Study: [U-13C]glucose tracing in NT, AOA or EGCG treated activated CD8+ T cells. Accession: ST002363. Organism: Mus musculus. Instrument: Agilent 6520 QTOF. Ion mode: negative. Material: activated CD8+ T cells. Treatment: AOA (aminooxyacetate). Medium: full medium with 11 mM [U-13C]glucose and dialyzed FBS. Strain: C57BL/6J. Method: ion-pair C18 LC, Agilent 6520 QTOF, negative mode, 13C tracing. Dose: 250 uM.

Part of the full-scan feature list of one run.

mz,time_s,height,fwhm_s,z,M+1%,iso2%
293.005,215,1.6e3,4,-,-,-
308.114,215,1.5e3,14,-,-,-
361.006,215,2.5e3,27,-,-,-
253.000,215,2.1e3,4,-,-,-
503.016,215,1.3e3,27,-,-,-
151.004,215,1.3e3,4,-,-,-
165.011,215,1.3e3,2,-,-,-
557.026,215,1.1e3,1,-,-,-
467.014,215,1.7e3,3,-,-,-
285.002,216,3.3e3,7,-,-,-
237.000,216,2.4e3,20,-,-,-
217.021,216,2.2e3,12,-,-,-
413.013,216,2.2e3,4,-,-,-
449.013,216,2.0e3,12,1,27,-
313.006,216,1.7e3,3,-,-,-
205.013,216,1.6e3,1,-,-,-
233.034,216,1.5e3,2,-,-,-
483.020,216,1.5e3,8,-,-,-
489.018,216,1.4e3,6,-,-,-
485.021,216,1.2e3,3,-,-,-
413.017,216,2.1e3,18,1,21,-
257.003,216,1.8e3,17,-,-,-
220.998,216,1.7e3,5,-,-,-
267.009,216,3.6e3,21,-,-,-
481.014,216,2.0e3,18,-,-,-
225.002,216,1.9e3,5,-,-,-
259.005,216,3.2e3,4,-,-,-
345.004,216,1.8e3,2,-,-,-
231.012,216,1.5e3,2,-,-,-
100.933,217,2.8e3,10,-,-,-
399.011,217,2.4e3,20,-,-,-
303.004,217,1.9e3,2,-,-,-
252.997,217,1.8e3,2,-,-,-
307.006,217,1.7e3,2,-,-,-
283.007,217,1.7e3,3,-,-,-
533.021,217,1.4e3,10,-,-,-
509.019,217,1.3e3,8,-,-,-
165.009,217,1.2e3,2,-,-,-
455.016,217,1.8e3,3,1,26,-
489.015,217,1.4e3,17,-,-,-
171.044,217,1.3e3,3,-,-,-
351.011,217,2.1e3,14,-,-,-
519.016,217,1.4e3,5,-,-,-
589.024,217,1.2e3,17,-,-,-
199.015,217,1.2e3,3,-,-,-
244.995,217,2.9e3,3,-,-,-
173.024,217,1.3e3,4,-,-,-
347.006,218,1.4e3,3,-,-,-
563.019,218,1.3e3,12,-,-,-
581.009,218,1.2e3,4,-,-,-
261.031,218,1.5e3,3,-,-,-
275.002,218,1.5e3,2,-,-,-
535.019,218,1.3e3,9,-,-,-
525.021,218,1.2e3,5,-,-,-
385.008,218,1.9e3,28,-,-,-
531.008,218,1.6e3,5,-,-,-
210.996,218,1.5e3,2,-,-,-
279.000,218,1.5e3,4,-,-,-
233.026,218,1.3e3,3,-,-,-
521.021,218,1.3e3,4,-,-,-
187.046,218,1.2e3,4,-,-,-
573.023,218,1.1e3,15,-,-,-
361.009,218,1.7e3,3,-,-,-
459.018,218,1.5e3,1,-,-,-
429.016,218,1.4e3,4,-,-,-
293.005,218,1.4e3,7,-,-,-
69.999,219,2.2e3,13,-,-,-
455.011,219,1.9e3,10,-,-,-
487.020,219,1.4e3,3,-,-,-
279.059,219,3.1e3,10,-,-,-
277.002,219,2.3e3,4,-,-,-
253.000,219,2.0e3,3,-,-,-
383.011,219,1.9e3,3,-,-,-
219.006,219,1.8e3,4,-,-,-
441.014,219,1.7e3,5,-,-,-
539.013,219,1.2e3,2,-,-,-
229.003,219,1.6e3,3,-,-,-
225.003,219,2.0e3,6,-,-,-
403.008,219,1.5e3,2,-,-,-
555.020,219,1.2e3,6,-,-,-
329.006,220,1.7e3,2,-,-,-
493.020,220,1.5e3,6,-,-,-
255.010,220,1.4e3,2,-,-,-
497.023,220,1.3e3,3,1,31,-
200.999,220,1.2e3,2,-,-,-
359.005,220,2.1e3,2,-,-,-
475.015,220,1.6e3,4,-,-,-
226.008,220,1.4e3,5,-,-,-
591.023,220,1.2e3,4,-,-,-
241.011,220,2.2e3,2,-,-,-
337.009,220,2.1e3,5,-,-,-
433.018,220,1.8e3,12,1,22,-
223.008,220,1.6e3,2,-,-,-
393.009,220,2.1e3,14,-,-,-
383.014,220,1.9e3,9,-,-,-
135.971,220,1.6e3,10,-,-,-
181.001,220,1.6e3,1,-,-,-
135.011,220,1.3e3,14,-,-,-
185.007,220,3.2e3,24,-,-,-
451.023,220,1.6e3,2,-,-,-
238.999,220,1.4e3,4,-,-,-
353.004,220,1.3e3,1,-,-,-
326.188,221,2.9e3,4,-,-,-
189.041,221,1.4e3,3,-,-,-
465.013,221,1.4e3,2,-,-,-
244.994,221,2.4e3,1,-,-,-
301.006,221,2.0e3,7,-,-,-
389.005,221,1.7e3,2,-,-,-
581.010,221,1.3e3,2,-,-,-
114.994,221,3.4e3,18,-,-,-
367.006,221,2.6e3,43,-,-,-
203.005,221,2.6e3,6,-,-,-
411.012,221,1.7e3,11,-,-,-
377.009,221,1.7e3,4,-,-,-
457.009,222,1.3e3,2,-,-,-
459.015,222,1.2e3,1,-,-,-
421.010,222,1.9e3,2,-,-,-
305.008,222,1.8e3,1,-,-,-
483.015,222,1.6e3,5,-,-,-
467.016,222,1.4e3,3,-,-,-
495.024,222,1.5e3,2,1,33,-
218.998,222,1.4e3,2,-,-,-
539.017,222,1.3e3,2,-,-,-
523.018,222,1.2e3,4,-,-,-
153.001,222,3.7e3,13,-,-,-
454.111,222,2.6e3,3,-,-,-
187.028,222,1.2e3,2,-,-,-
345.009,223,1.7e3,6,-,-,-
473.011,223,1.7e3,1,-,-,-
511.019,223,1.7e3,8,-,-,-
519.020,223,1.6e3,15,-,-,-
271.008,223,1.5e3,2,-,-,-
353.009,223,1.4e3,2,-,-,-
551.023,223,1.4e3,16,-,-,-
207.005,223,1.2e3,2,-,-,-
521.021,223,1.1e3,5,-,-,-
161.045,223,3.3e3,31,-,-,-
188.986,223,3.2e3,10,-,-,-
403.011,223,1.5e3,4,-,-,-
295.024,223,2.7e3,6,-,-,-
441.021,223,1.6e3,2,-,-,-
509.022,223,1.5e3,8,-,-,-
331.013,224,2.5e3,15,-,-,-
389.010,224,1.7e3,15,-,-,-
473.018,224,1.4e3,1,-,-,-
495.020,224,1.7e3,10,-,-,-
459.023,224,1.3e3,5,-,-,-
317.009,224,3.5e3,16,-,-,-
349.012,224,2.7e3,13,-,-,-
281.013,224,1.7e3,4,-,-,-
457.014,224,1.7e3,14,-,-,-
96.969,224,1.2e3,6,-,-,-
209.008,224,2.1e3,1,-,-,-
162.999,224,2.1e3,7,-,-,-
313.013,224,1.6e3,3,-,-,-
263.009,224,1.5e3,2,-,-,-
461.017,224,1.4e3,21,1,31,-
569.024,224,1.3e3,7,-,-,-
279.055,225,3.4e3,2,-,-,-
311.014,225,2.2e3,11,-,-,-
188.056,225,2.0e3,8,-,-,-
333.012,225,1.9e3,10,-,-,-
259.004,225,3.1e3,18,-,-,-
269.000,225,2.2e3,8,-,-,-
337.012,225,2.1e3,6,1,22,-
449.145,225,1.9e3,16,-,-,-
421.014,225,1.8e3,4,-,-,-
226.010,225,1.7e3,8,-,-,-
377.013,225,1.6e3,18,-,-,-
497.018,225,1.5e3,4,-,-,-
210.996,225,1.5e3,5,-,-,-
347.012,225,1.5e3,2,-,-,-
239.001,225,1.4e3,3,-,-,-
207.005,225,1.3e3,3,-,-,-
579.024,225,1.2e3,4,-,-,-
627.025,225,1.2e3,10,-,-,-
381.012,225,2.6e3,14,-,-,-
220.994,225,2.5e3,10,-,-,-
357.007,225,2.0e3,22,-,-,-
449.012,225,1.9e3,15,-,-,-
397.010,225,1.8e3,20,-,-,-
441.012,225,1.8e3,12,-,-,-
228.069,225,1.7e3,3,-,-,-
223.009,225,1.6e3,6,-,-,-
427.019,225,1.6e3,6,-,-,-
255.007,225,1.5e3,5,-,-,-
493.017,225,1.5e3,4,-,-,-
507.019,225,1.3e3,8,-,-,-
219.068,225,4.2e3,4,-,-,-
189.053,225,2.3e3,4,-,-,-
435.009,225,2.0e3,58,-,-,-
375.004,225,1.8e3,2,-,-,-
439.015,225,1.8e3,21,-,-,-
487.019,225,1.7e3,9,1,29,-
192.067,225,1.6e3,7,-,-,-
131.036,225,1.6e3,3,-,-,-
477.022,225,1.6e3,19,-,-,-
193.017,225,1.6e3,2,-,-,-
595.020,225,1.4e3,33,-,-,-
525.019,225,1.2e3,14,-,-,-
